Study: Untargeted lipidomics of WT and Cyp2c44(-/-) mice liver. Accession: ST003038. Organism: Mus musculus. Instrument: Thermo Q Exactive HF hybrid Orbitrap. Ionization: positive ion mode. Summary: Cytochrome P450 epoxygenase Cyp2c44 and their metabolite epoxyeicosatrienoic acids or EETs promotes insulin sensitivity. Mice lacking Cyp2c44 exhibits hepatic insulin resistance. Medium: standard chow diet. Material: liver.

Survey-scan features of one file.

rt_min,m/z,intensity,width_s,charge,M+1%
5.57,462.2967,1.6e6,6,-,-
5.57,1001.6569,1.1e6,13,1,64
5.59,540.3655,8.7e6,5,1,34
5.61,622.3727,7.1e6,9,1,33
5.61,288.1806,1.4e6,60,-,-
5.61,590.3819,1.3e6,5,1,57
5.62,608.3926,6.2e6,4,1,34
5.62,411.3469,5.0e6,5,1,23
5.62,564.3297,4.7e6,7,1,32
5.62,428.3735,2.8e6,13,1,25
5.62,496.3987,2.4e6,6,-,-
5.62,610.3728,1.6e6,4,-,-
5.62,453.3937,1.3e6,5,-,-
5.64,624.3882,2.4e6,8,1,34
5.64,436.3418,2.3e6,4,-,-
5.64,636.4244,1.8e6,9,1,38
5.64,607.3799,1.5e6,6,-,-
5.64,652.3836,1.4e6,7,-,-
5.64,1300.0382,1.3e6,9,-,-
5.64,433.3297,1.1e6,15,-,-
5.66,666.3992,3.1e6,7,1,37
5.66,323.2947,1.3e6,8,-,-
5.66,1299.7044,1.2e6,7,2,85
5.66,734.4620,1.2e6,6,1,43
5.66,295.2269,1.1e6,45,-,-
5.66,306.3003,1.0e6,26,-,-
5.68,638.4041,1.4e6,8,-,-
5.70,622.4092,6.9e6,7,1,36
5.70,637.3066,4.0e6,4,-,-
5.70,636.3888,3.4e6,8,1,33
5.70,578.3458,1.9e6,8,1,36
5.70,638.4398,1.3e6,4,-,-
5.72,478.3891,2.3e6,5,-,-
5.72,480.4167,1.2e6,4,-,-
5.73,660.4244,6.4e6,5,1,35
5.73,544.3371,5.7e6,5,1,27
5.73,548.3113,4.5e6,4,-,-
5.73,644.3910,3.9e6,4,-,-
5.73,682.4059,3.6e6,3,-,-
5.73,351.2510,2.4e6,3,-,-
